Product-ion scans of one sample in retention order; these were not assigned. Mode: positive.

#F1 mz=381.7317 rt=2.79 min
129.096|100
120.075|82
234.114|63
86.093|45
275.196|31
84.077|30
183.105|23
262.108|19
175.079|18
217.088|18
147.106|17
130.060|16
130.081|16
235.116|11
245.081|9
130.097|9
242.174|8
141.097|8
121.079|8
228.123|8
138.085|7
375.187|7
258.172|7
233.155|6
257.186|6
172.068|6
211.097|5
186.117|5

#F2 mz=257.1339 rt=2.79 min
120.075|100
110.066|82
84.078|47
129.096|29
86.093|25
103.050|16
130.059|15
91.050|11
130.079|10
121.077|9
175.080|8
235.110|8
172.068|7
70.063|7
147.106|6
166.054|6
83.057|5
144.075|5
234.115|5
178.125|5
93.041|4
111.069|4
182.052|4
88.036|4
130.098|4
200.061|3
205.124|3
85.080|3

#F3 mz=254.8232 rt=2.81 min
120.075|100
84.077|60
110.066|49
129.097|29
103.048|22
86.093|20
130.058|17
130.078|12
91.050|11
121.078|9
175.077|9
235.111|6
147.105|6
172.072|6
131.043|4
147.082|4
111.068|4
178.126|3
157.091|3
83.055|3
87.053|3
139.081|3
144.071|3
70.026|3
131.063|3
157.061|3
141.096|3
88.036|2

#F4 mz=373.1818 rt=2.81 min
120.075|100
129.096|42
84.077|20
147.106|13
264.111|12
130.080|11
121.079|11
103.050|11
218.140|9
86.092|8
198.083|8
226.109|7
228.091|6
110.066|6
243.077|6
246.101|6
240.123|5
345.145|5
162.084|4
209.082|4
132.075|3
130.061|3
136.069|3
210.084|3
192.095|3
244.118|3
146.110|3
144.073|3

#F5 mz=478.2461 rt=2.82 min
120.075|100
129.096|44
267.137|11
121.078|10
226.108|9
244.119|8
233.118|7
331.147|7
127.080|7
218.140|7
197.119|6
444.226|6
147.106|5
136.069|5
84.077|5
169.125|4
313.136|4
175.081|4
243.124|4
86.093|4
132.096|4
426.215|4
103.049|3
261.111|3
130.099|3
130.081|3
225.077|3
331.219|3

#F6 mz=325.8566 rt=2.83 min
129.096|100
136.069|81
175.111|38
230.139|22
84.077|21
274.175|20
233.118|17
235.133|17
256.154|16
70.063|15
257.150|14
158.085|12
130.095|9
116.065|9
86.093|9
210.150|9
212.129|9
311.194|8
137.072|7
142.090|7
119.043|7
72.078|6
261.111|6
254.139|6
281.174|6
183.140|6
91.050|5
110.066|5

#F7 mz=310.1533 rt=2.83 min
244.154|100
147.106|62
120.075|51
217.123|44
130.080|38
70.063|36
129.096|35
104.048|26
84.077|26
300.156|14
226.144|14
245.157|12
245.117|9
218.127|6
61.009|5
121.078|5
148.109|4
227.128|4
209.118|4
181.088|4
153.095|3
136.069|3
301.159|3
125.066|3
103.050|3
131.084|3
115.081|2
164.100|2

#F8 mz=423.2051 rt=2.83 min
136.069|100
181.088|23
242.139|17
243.123|10
137.072|9
197.119|8
147.037|6
132.096|6
119.043|5
202.077|5
258.064|4
292.116|4
91.050|3
182.091|2
275.090|2
260.148|2
84.041|2

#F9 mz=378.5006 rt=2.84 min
110.066|100
120.075|96
207.113|74
235.107|58
236.093|27
166.078|27
218.082|21
166.053|18
188.073|16
352.650|15
354.151|15
361.134|14
136.069|13
264.085|12
162.094|11
216.066|10
208.117|10
86.093|10
103.049|10
129.096|9
313.116|9
254.102|9
121.078|9
217.098|8
70.063|8
233.118|8
111.069|8
343.125|8

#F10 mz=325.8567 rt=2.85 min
129.096|100
136.069|77
175.110|36
84.077|23
230.139|19
70.063|17
274.174|17
233.118|16
235.133|15
256.154|14
257.149|12
158.085|12
86.093|11
130.095|10
116.065|9
210.150|9
142.090|8
212.129|7
311.193|7
72.078|6
119.043|6
137.072|6
281.174|6
254.138|6
261.111|5
110.066|5
91.050|5
181.125|5

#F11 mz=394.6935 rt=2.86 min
241.118|100
286.138|83
110.066|83
371.223|78
129.096|69
258.144|49
269.112|39
132.095|38
86.093|37
84.041|35
102.050|31
112.081|27
197.119|26
243.122|24
226.144|21
199.098|21
136.069|20
84.077|20
310.162|19
70.063|17
227.092|17
157.101|17
377.176|16
372.226|15
266.149|14
242.121|13
354.197|13
120.075|13

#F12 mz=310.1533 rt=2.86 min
244.154|100
147.106|65
120.075|50
217.123|43
70.062|40
130.080|38
129.096|32
104.048|27
84.077|20
300.156|15
226.145|14
245.158|11
245.116|10
61.010|6
218.126|6
227.127|5
181.089|5
209.119|4
121.079|4
148.110|4
125.065|4
153.095|3
116.065|2
115.081|2
101.102|2
301.159|2

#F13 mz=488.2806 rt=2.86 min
129.096|100
233.116|29
230.139|23
261.112|21
175.111|21
329.204|19
136.068|15
84.077|12
257.150|12
256.154|12
110.066|9
235.129|8
130.098|8
86.092|8
311.194|7
212.130|7
244.154|7
235.113|6
234.119|6
420.205|6
183.141|6
360.175|6
354.152|5
263.126|5
158.085|5
207.113|5
185.155|4
437.233|4

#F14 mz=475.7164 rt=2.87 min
386.223|100
216.113|80
311.182|60
212.118|54
226.108|50
136.069|42
272.148|39
169.125|34
198.107|33
230.128|29
263.163|29
351.187|28
197.119|24
129.096|23
339.176|21
271.164|20
144.095|20
293.173|18
291.157|17
289.173|16
161.120|16
321.167|16
115.081|16
387.225|15
70.063|15
180.093|14
265.178|13
182.109|13

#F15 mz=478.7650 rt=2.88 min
386.222|100
216.113|78
311.182|56
212.118|56
226.108|49
263.163|42
272.148|38
198.107|37
230.128|30
351.186|29
169.125|28
291.157|25
387.225|24
271.164|22
144.095|22
293.172|20
339.176|19
129.096|19
150.084|18
161.121|17
321.166|16
180.093|16
197.119|15
289.174|15
115.081|14
70.063|13
329.192|12
265.178|12

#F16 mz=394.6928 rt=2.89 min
386.222|100
272.148|81
226.108|70
271.164|58
169.125|53
129.096|45
185.156|42
198.114|42
115.081|31
86.093|31
110.066|29
351.187|28
144.095|28
289.173|25
70.062|24
161.120|22
197.119|17
387.224|16
84.077|15
72.078|13
171.104|13
240.122|9
273.151|9
300.142|8
239.139|8
159.084|8
136.069|7
244.154|7

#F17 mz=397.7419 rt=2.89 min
386.222|100
272.148|75
226.108|65
169.125|52
271.164|51
185.156|41
198.114|37
115.081|28
86.093|26
351.187|25
144.095|25
289.174|24
161.121|21
387.225|21
129.096|18
197.119|17
70.063|16
72.078|12
273.151|11
171.105|10
227.111|9
300.142|7
240.123|6
84.077|6
239.138|6
101.066|6
170.128|5
369.196|5

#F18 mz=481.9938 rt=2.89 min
386.222|100
216.113|97
212.118|73
263.163|70
226.107|56
272.148|51
311.182|47
198.107|42
150.084|41
387.224|40
291.156|39
230.128|36
351.186|33
144.095|31
169.125|30
293.171|30
271.164|28
129.096|23
180.094|22
161.120|21
115.081|21
264.166|19
289.173|19
164.099|17
70.063|17
321.166|17
84.077|16
339.175|16

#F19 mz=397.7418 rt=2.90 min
386.222|100
272.148|82
226.108|69
169.125|59
271.163|57
185.156|43
198.114|40
115.081|33
86.092|33
144.094|29
351.186|29
289.173|27
161.120|24
70.062|23
129.095|22
387.225|19
197.119|17
72.078|16
171.104|13
273.151|12
227.112|9
84.077|9
300.142|8
240.122|8
101.066|7
352.189|6
239.138|6
170.128|6

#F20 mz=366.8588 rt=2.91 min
129.096|100
284.126|57
256.132|55
159.084|47
244.154|37
84.077|30
125.065|30
355.182|27
127.080|23
272.162|20
130.059|18
147.105|18
354.197|16
181.088|13
70.062|12
208.097|10
130.079|10
285.129|10
257.135|9
187.077|8
170.051|8
226.144|8
175.081|7
86.092|7
180.104|6
155.074|6
104.048|6
209.082|6

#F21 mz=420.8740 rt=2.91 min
129.096|100
244.154|81
159.083|80
284.125|79
256.132|70
127.080|54
130.059|48
355.181|47
84.077|34
147.105|33
272.162|29
354.197|28
175.082|28
125.064|27
181.088|25
253.088|24
70.063|23
86.092|22
179.109|20
225.117|20
130.079|19
208.097|19
170.052|18
152.063|17
283.098|17
226.143|16
209.117|15
188.082|14

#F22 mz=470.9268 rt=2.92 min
173.120|100
372.206|76
129.096|46
226.107|37
258.132|31
86.092|24
216.088|24
216.124|23
198.114|22
257.148|19
275.158|16
201.113|15
337.171|15
373.209|14
169.125|14
115.080|12
105.061|11
174.123|10
84.077|10
303.116|9
70.062|9
147.105|9
130.080|8
128.100|7
197.119|6
181.052|6
240.123|5
101.066|5

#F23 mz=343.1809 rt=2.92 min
159.083|100
129.095|82
130.059|79
84.077|67
244.152|60
256.132|59
147.105|44
70.062|42
86.092|36
130.079|34
236.127|34
170.051|31
181.088|31
284.125|31
125.064|27
84.040|26
180.104|19
132.074|18
212.131|18
225.127|18
139.080|17
208.100|17
187.077|17
208.135|16
272.161|15
104.048|15
226.141|15
155.073|14

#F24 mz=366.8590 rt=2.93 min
129.096|100
256.132|55
284.126|53
159.084|50
84.077|35
244.154|32
125.065|31
355.181|24
127.080|22
272.163|20
130.059|20
147.106|17
70.062|16
354.197|14
181.088|12
208.097|11
130.080|10
257.135|9
285.129|9
187.078|8
86.093|8
226.143|7
170.052|7
104.048|7
180.104|7
209.083|7
160.087|7
175.081|6

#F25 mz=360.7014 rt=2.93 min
129.096|100
230.139|39
329.203|31
136.069|25
256.153|21
279.121|18
70.062|17
84.077|17
311.193|15
229.144|12
212.129|11
210.149|10
165.046|10
254.137|9
270.168|8
86.092|8
130.099|7
181.125|7
183.140|6
294.167|6
281.173|5
185.156|5
197.155|5
325.208|5
123.037|5
227.128|5
238.144|4
182.073|4

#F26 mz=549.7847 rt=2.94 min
129.096|100
284.126|60
244.154|35
256.132|33
127.080|26
355.182|23
397.205|19
175.081|19
525.258|16
354.196|15
285.128|13
84.077|12
125.065|10
272.163|9
159.084|9
260.130|9
448.751|8
130.098|8
372.207|8
549.785|8
147.105|8
233.117|7
226.144|6
257.135|6
485.285|6
384.706|6
398.208|6
414.229|5

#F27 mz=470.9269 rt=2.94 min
173.120|100
372.206|72
129.096|49
226.107|36
86.092|30
258.132|30
216.123|25
216.087|25
198.113|25
257.148|17
469.233|17
115.081|16
275.158|16
201.113|16
337.170|15
169.124|15
259.141|14
373.210|13
84.077|12
174.123|11
70.062|11
130.079|10
322.171|10
197.118|10
303.115|9
147.105|8
240.122|7
120.075|7

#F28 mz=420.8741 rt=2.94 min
129.095|100
244.154|80
284.125|80
159.084|79
127.080|57
256.132|53
136.068|52
84.077|45
130.058|44
355.183|39
86.092|35
253.087|35
128.100|34
125.065|34
181.089|33
70.062|33
354.198|32
147.104|31
130.080|30
272.163|27
122.053|21
175.081|20
225.122|20
101.066|17
285.128|17
84.042|17
188.083|17
208.097|17

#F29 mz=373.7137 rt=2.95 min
136.069|100
233.117|82
175.110|65
86.092|46
185.155|41
235.132|40
244.153|38
167.073|36
261.110|34
70.062|30
257.148|30
274.174|23
158.084|21
72.078|18
185.083|17
147.105|16
142.090|13
116.065|13
217.123|13
234.120|11
263.125|11
137.072|10
130.084|8
129.095|7
120.075|7
236.135|6
115.081|6
262.114|5

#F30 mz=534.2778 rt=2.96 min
131.111|100
242.138|78
188.061|77
292.114|67
534.279|67
205.087|65
86.093|53
225.111|35
208.087|27
329.166|22
233.117|20
159.084|19
402.159|18
214.144|16
216.086|16
197.119|15
261.111|14
175.110|14
246.111|13
188.094|11
198.076|11
243.141|11
517.253|10
171.067|10
292.147|10
322.160|10
293.118|10
323.179|9

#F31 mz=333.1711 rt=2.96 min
110.066|100
129.095|74
176.109|43
263.126|30
86.092|27
84.077|23
226.107|23
120.074|20
70.062|19
181.052|17
84.040|17
198.077|13
235.107|11
166.052|11
226.071|10
209.081|9
244.117|9
251.138|8
223.144|7
154.089|7
234.113|6
178.125|6
83.056|6
221.129|6
207.139|6
111.068|6
101.066|6
224.163|6

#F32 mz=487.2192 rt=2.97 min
136.069|100
129.095|17
120.074|15
181.088|14
292.115|13
407.173|12
226.107|12
390.147|11
147.036|11
137.072|11
119.043|9
240.122|7
182.073|7
239.138|7
293.102|6
165.046|6
404.209|5
198.113|5
115.080|4
91.050|4
70.062|4
245.116|4
247.095|4
369.175|4
84.077|4
387.183|3
310.124|3
408.176|3

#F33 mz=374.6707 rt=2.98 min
244.154|100
167.073|96
185.083|46
147.105|45
217.123|35
196.135|22
130.080|21
70.062|21
129.096|18
233.084|18
120.075|18
197.119|17
84.041|14
104.048|14
226.144|14
245.156|13
86.092|12
122.054|11
140.063|11
245.117|10
168.075|9
84.077|8
102.050|8
214.144|8
136.068|8
129.059|6
233.117|5
139.079|5

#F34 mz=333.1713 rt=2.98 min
110.066|100
129.096|94
176.110|40
136.068|30
86.092|28
263.126|28
84.077|26
120.075|22
70.062|22
226.107|20
84.041|18
181.052|17
198.077|16
166.053|13
172.099|12
226.070|10
233.120|9
209.081|8
244.117|8
235.110|8
234.113|8
235.134|8
251.137|8
288.189|7
329.204|7
130.097|7
221.128|7
130.079|6

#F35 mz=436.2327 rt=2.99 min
86.092|100
175.110|98
244.081|72
183.103|65
288.189|45
216.087|36
200.129|34
271.164|33
358.118|31
226.071|30
401.267|28
206.106|25
228.123|25
199.061|24
141.096|22
158.085|21
211.096|20
147.037|18
157.053|18
129.096|17
116.065|15
341.091|15
199.171|15
227.055|15
138.084|14
87.051|14
155.110|14
156.105|14

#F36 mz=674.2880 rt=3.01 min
428.231|100
183.140|74
218.103|68
339.187|62
201.078|48
200.093|48
344.112|47
211.134|42
247.063|35
219.069|31
429.233|25
171.068|14
411.205|13
340.189|13
457.191|13
228.160|11
331.182|10
242.139|9
70.063|9
184.143|9
345.114|8
585.244|7
674.287|6
212.137|6
219.106|6
101.066|6
454.209|5
202.081|5

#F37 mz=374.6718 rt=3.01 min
244.154|100
167.073|95
185.083|57
147.106|42
217.123|31
130.080|26
70.062|22
129.096|20
120.075|20
233.084|16
84.041|14
86.093|13
196.135|13
197.119|12
104.048|12
140.063|11
226.144|11
245.157|11
122.054|10
84.077|10
245.117|9
102.050|8
130.044|8
168.075|7
136.068|7
157.088|7
139.081|6
214.145|4

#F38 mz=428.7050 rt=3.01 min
157.089|100
227.092|81
185.083|57
199.098|51
324.140|32
411.168|30
70.063|24
282.132|20
195.102|19
340.171|14
219.124|14
118.081|13
86.093|13
215.129|12
315.152|10
228.095|10
383.174|10
409.227|9
264.122|9
201.114|9
296.147|8
173.121|8
270.132|8
126.049|8
171.069|7
247.099|7
412.172|7
197.119|7

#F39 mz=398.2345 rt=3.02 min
387.207|100
213.113|97
169.125|56
272.148|51
241.107|45
290.158|44
185.156|39
86.093|29
258.133|26
147.105|26
129.096|22
70.062|21
388.210|19
197.119|19
130.080|17
116.065|16
72.078|15
254.138|13
136.069|13
214.117|11
259.119|9
84.077|8
273.150|7
242.111|6
170.127|6
291.160|6
240.123|5
292.162|5

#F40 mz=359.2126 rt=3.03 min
200.130|100
155.110|82
141.095|61
86.093|55
183.104|48
138.085|23
132.095|19
166.078|17
113.102|10
110.018|9
171.105|9
201.133|9
325.161|9
98.019|8
87.051|8
245.174|7
156.114|7
120.075|6
129.097|5
279.157|5
283.152|5
255.159|5
142.098|5
182.120|4
228.126|3
184.107|3
140.100|3
115.044|3

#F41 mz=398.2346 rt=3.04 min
387.206|100
213.113|98
272.148|57
169.125|52
290.157|45
241.107|44
185.156|39
86.093|33
129.096|28
147.105|27
258.134|25
70.062|22
130.080|20
388.210|16
197.119|16
72.078|15
116.065|15
254.138|14
84.077|12
273.152|10
214.117|10
258.168|9
242.109|7
291.161|7
259.118|7
240.122|7
136.070|6
170.127|6

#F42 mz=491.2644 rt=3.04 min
263.127|100
279.121|66
264.130|20
201.113|17
70.063|17
280.123|12
185.156|11
166.078|8
181.088|6
229.108|6
120.075|6
86.093|6
102.050|5
209.082|5
72.078|4
217.124|3
182.073|3
136.070|3
202.117|2
233.117|2
265.135|2
129.096|2

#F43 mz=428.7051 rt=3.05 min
157.090|100
129.096|95
284.116|74
258.169|66
227.093|63
159.084|61
127.080|58
155.073|54
199.099|52
185.084|50
256.131|48
144.095|47
70.062|45
86.092|42
369.199|40
130.059|38
186.115|34
161.121|34
324.139|33
411.168|33
84.077|32
125.066|26
142.115|25
141.096|24
263.128|24
282.132|22
195.104|22
397.192|21

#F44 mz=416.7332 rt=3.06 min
226.109|100
157.126|62
86.093|51
136.070|39
198.115|37
389.166|34
147.106|30
115.082|29
264.123|26
247.097|24
130.080|21
129.097|20
260.186|18
217.127|13
70.063|13
249.149|12
227.112|12
324.676|11
246.113|11
172.108|11
292.116|9
84.078|9
202.077|8
274.107|8
390.169|7
158.129|6
101.067|6
185.120|6

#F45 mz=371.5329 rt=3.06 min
129.096|100
256.134|52
284.127|50
159.085|49
258.170|42
84.078|33
125.065|28
144.095|24
369.199|24
161.121|24
127.081|23
272.164|18
130.059|18
70.063|13
208.099|13
368.214|11
181.090|10
285.130|8
180.105|8
187.078|8
257.136|8
170.053|8
130.099|8
175.083|7
86.093|7
104.048|7
132.075|6
209.084|6

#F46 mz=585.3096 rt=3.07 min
226.109|100
311.184|96
383.188|95
216.114|93
169.126|83
400.214|79
212.119|63
129.096|54
263.164|52
198.111|48
185.157|41
291.158|41
321.168|40
230.129|39
175.111|38
197.120|37
354.200|37
293.173|37
339.177|34
425.233|34
265.180|28
233.119|27
329.193|25
234.123|25
115.082|24
563.270|24
487.272|23
243.135|23

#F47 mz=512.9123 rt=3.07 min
110.067|100
129.096|92
175.101|61
118.081|56
86.093|49
419.187|43
391.192|38
201.097|36
209.092|32
153.096|32
437.196|30
490.221|24
240.124|22
229.091|21
508.230|21
409.203|21
72.079|17
84.041|16
502.232|16
337.148|15
84.078|14
319.138|13
352.664|13
181.094|13
420.190|13
507.245|13
480.240|12
308.159|12

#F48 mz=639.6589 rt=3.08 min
263.164|100
169.126|85
216.114|75
311.184|69
383.188|53
212.119|52
226.109|50
293.173|48
631.313|43
400.214|42
291.157|39
185.157|39
197.120|36
637.313|32
631.812|31
150.085|30
198.109|27
230.129|26
234.124|24
632.315|24
637.813|24
321.167|24
244.119|23
175.111|23
229.144|20
265.179|19
264.168|19
180.096|18

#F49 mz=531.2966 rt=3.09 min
169.127|100
226.110|88
185.158|79
383.190|75
400.216|71
425.236|45
198.117|38
354.201|33
197.121|31
175.112|28
524.300|28
129.097|26
115.082|26
233.120|24
70.063|24
86.093|23
356.180|22
240.126|21
213.152|20
243.136|19
239.141|18
286.141|17
407.225|16
401.219|15
384.193|15
261.114|13
496.306|12
366.164|12

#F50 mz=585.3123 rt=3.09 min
383.190|100
226.110|95
169.127|92
263.166|82
216.115|79
400.215|77
311.185|68
212.120|56
291.159|55
129.097|55
198.113|44
185.158|44
293.175|39
321.169|37
175.112|37
197.121|35
354.201|33
230.130|31
425.236|31
233.120|30
150.085|28
487.274|26
70.063|25
563.274|25
339.180|24
243.136|24
234.125|24
115.082|23

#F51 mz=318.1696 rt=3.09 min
188.063|100
146.054|37
86.093|14
159.085|14
189.067|10
144.075|9
205.089|9
132.075|5
170.053|5
130.060|4
147.057|3
118.061|3
141.097|2

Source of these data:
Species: Mus musculus
MS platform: impact
Study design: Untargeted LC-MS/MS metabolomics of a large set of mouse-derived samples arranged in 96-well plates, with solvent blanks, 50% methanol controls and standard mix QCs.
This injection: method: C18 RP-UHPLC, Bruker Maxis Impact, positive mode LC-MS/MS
